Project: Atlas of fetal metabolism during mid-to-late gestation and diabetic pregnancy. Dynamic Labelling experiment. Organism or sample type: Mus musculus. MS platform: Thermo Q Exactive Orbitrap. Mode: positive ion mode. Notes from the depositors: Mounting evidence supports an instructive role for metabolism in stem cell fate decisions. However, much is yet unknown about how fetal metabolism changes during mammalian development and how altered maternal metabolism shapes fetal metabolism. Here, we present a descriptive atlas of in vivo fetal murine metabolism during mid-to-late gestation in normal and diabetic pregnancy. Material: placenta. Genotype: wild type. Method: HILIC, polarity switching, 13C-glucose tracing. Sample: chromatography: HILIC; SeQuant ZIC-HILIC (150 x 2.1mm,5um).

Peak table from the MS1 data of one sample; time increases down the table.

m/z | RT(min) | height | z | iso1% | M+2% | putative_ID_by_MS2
184.0730 | 8.05 | 8.4e7 | 1 | 5 | 1 | C5H15NO4P+
159.0762 | 8.05 | 3.1e6 | 1 | 7 | 1 | C6H11N2O3+
176.1028 | 8.05 | 2.2e6 | 1 | 7 | - |
102.0552 | 8.05 | 1.3e6 | - | - | - |
249.0534 | 8.05 | 7.4e5 | 1 | 10 | - | C8H13N2O5S+
162.0758 | 8.05 | 5.0e5 | 1 | 6 | 6 |
79.0217 | 8.05 | 3.5e5 | - | - | - |
185.0704 | 8.05 | 3.1e5 | - | - | - |
113.0711 | 8.05 | 2.9e5 | 1 | 6 | - |
158.0446 | 8.05 | 1.8e5 | - | - | - |
116.0707 | 8.05 | 1.5e5 | - | - | - |
203.0478 | 8.05 | 1.4e5 | - | - | - |
184.0645 | 8.10 | 5.4e5 | - | - | - |
198.0842 | 8.10 | 1.3e5 | - | - | - |
275.0519 | 8.15 | 3.5e5 | - | - | - |
184.0841 | 8.15 | 2.0e5 | - | - | - |
367.1383 | 8.20 | 2.2e6 | 1 | 10 | 2 | C10H29N2O8P2+
399.1435 | 8.20 | 1.9e6 | 1 | 15 | 4 | S-adenosyl-L-methionine, C15H22N6O5S [M+H]+
206.0549 | 8.20 | 1.4e6 | 1 | 5 | - | C5H14NNaO4P+
184.0817 | 8.20 | 5.7e5 | - | - | - |
395.1601 | 8.20 | 4.3e5 | 1 | 12 | 4 |
184.0798 | 8.20 | 4.1e5 | - | - | - |
427.1048 | 8.20 | 2.4e5 | 1 | 10 | - |
222.0285 | 8.20 | 1.9e5 | - | - | - |
250.0927 | 8.20 | 1.4e5 | - | - | - |
365.1043 | 8.20 | 1.3e5 | - | - | - |
184.0867 | 8.20 | 1.3e5 | - | - | - |
389.1201 | 8.20 | 1.2e5 | - | - | - |
262.0500 | 8.26 | 2.5e6 | 1 | 3 | 4 |
134.0446 | 8.26 | 2.0e6 | 1 | 5 | - | C4H7NO4 [M+H]+
88.0397 | 8.26 | 5.0e5 | 1 | 5 | - |
116.0343 | 8.26 | 2.5e5 | - | - | - |
336.1392 | 8.26 | 2.0e5 | 1 | 14 | - |
358.1211 | 8.26 | 2.0e5 | 1 | 13 | - |
146.0268 | 8.31 | 7.4e5 | - | - | - | C5H8NO2S+
98.9845 | 8.31 | 2.2e5 | - | - | - |
173.0208 | 8.31 | 1.3e5 | - | - | - |
489.1133 | 8.36 | 2.1e6 | 1 | 15 | 4 | Citicoline, C14H26N4O11P2 [M+H]+
511.0955 | 8.36 | 2.6e5 | 1 | 20 | - |
245.1126 | 8.36 | 1.6e5 | - | - | - |
123.0553 | 8.41 | 3.1e5 | - | - | - |
357.1217 | 8.41 | 3.0e5 | - | - | - |
126.1025 | 8.41 | 2.5e5 | - | - | - |
109.0762 | 8.41 | 1.6e5 | - | - | - |
335.0629 | 8.41 | 1.3e5 | - | - | - |
310.1124 | 8.41 | 1.2e5 | - | - | - |
114.0915 | 8.47 | 1.9e5 | - | - | - |
325.0422 | 8.47 | 1.4e5 | - | - | - |
212.0431 | 8.52 | 4.2e6 | 1 | 4 | 1 |
192.0321 | 8.52 | 1.6e6 | 1 | 7 | 3 |
276.1183 | 8.52 | 1.2e6 | 1 | 12 | 3 |
146.0268 | 8.52 | 8.2e5 | 1 | 6 | 8 | C5H8NO2S+
79.0217 | 8.52 | 4.0e5 | - | - | - |
423.0777 | 8.52 | 2.1e5 | - | - | - |
205.0817 | 8.52 | 1.7e5 | - | - | - |
216.0139 | 8.52 | 1.5e5 | - | - | - |
195.0423 | 8.52 | 1.3e5 | - | - | - |
423.1296 | 8.52 | 1.3e5 | - | - | - |
204.0864 | 8.58 | 1.1e6 | 1 | 9 | - | C8H14NO5+
428.0355 | 8.58 | 9.7e5 | 1 | 11 | 3 |
608.0872 | 8.58 | 8.2e5 | 1 | 18 | 7 |
138.0548 | 8.58 | 4.8e5 | 1 | 7 | - | C7H8NO2+
231.0970 | 8.58 | 4.0e5 | 1 | 10 | - |
112.0507 | 8.58 | 2.2e5 | - | - | - |
630.0692 | 8.58 | 1.8e5 | 1 | 20 | - |
290.0195 | 8.58 | 1.3e5 | - | - | - |
168.0653 | 8.58 | 1.1e5 | - | - | - |
324.0581 | 8.63 | 2.4e5 | 1 | 9 | - |
615.1529 | 8.63 | 1.7e5 | 1 | 19 | - |
191.0659 | 8.63 | 1.5e5 | - | - | - |
235.0918 | 8.63 | 1.2e5 | 1 | 8 | - |
114.0663 | 8.68 | 2.9e5 | 1 | 4 | - |
353.0611 | 8.73 | 4.4e5 | - | - | - |
323.1803 | 8.73 | 1.5e5 | 1 | 18 | - |
749.1055 | 8.73 | 1.3e5 | 1 | 24 | - |
569.0540 | 8.73 | 1.2e5 | - | - | - |
262.1027 | 8.73 | 1.2e5 | 1 | 12 | - |
309.1648 | 8.79 | 9.0e5 | 1 | 15 | 3 | C12H25N2O7+
291.1543 | 8.79 | 4.2e5 | 1 | 14 | - | C12H23N2O6+
315.1849 | 8.79 | 1.4e5 | 1 | 7 | - |
234.0765 | 8.84 | 4.7e5 | 1 | 6 | 4 |
203.0523 | 8.84 | 3.2e5 | - | - | - |
142.0262 | 8.90 | 4.3e6 | 1 | 2 | 1 |
283.0447 | 8.90 | 1.3e6 | 1 | 4 | 1 |
164.0081 | 8.90 | 2.8e5 | 1 | 2 | - |
424.0633 | 8.90 | 2.6e5 | 1 | 7 | - |
353.1131 | 8.90 | 2.5e5 | 1 | 9 | 4 |
295.1492 | 8.90 | 1.6e5 | 1 | 13 | - |
565.0821 | 8.90 | 1.1e5 | 1 | 9 | - |
276.1547 | 8.95 | 1.3e6 | 1 | 11 | 1 | C11H21N3O5 [M+H]+
114.0914 | 8.95 | 3.6e5 | 1 | 6 | - |
131.1178 | 8.95 | 3.6e5 | 1 | 7 | - | C6H14N2O [M+H]+
305.0265 | 8.95 | 1.8e5 | 1 | 5 | - |
104.1072 | 9.01 | 1.5e6 | - | - | - |
338.0753 | 9.06 | 2.2e5 | 1 | 10 | - |
104.1030 | 9.17 | 2.0e5 | - | - | - |
104.1119 | 9.17 | 1.2e5 | - | - | - |
104.1072 | 9.23 | 3.9e7 | 1 | 5 | - |
324.0582 | 9.23 | 1.6e5 | 1 | 11 | - |
105.1042 | 9.23 | 1.3e5 | - | - | - |
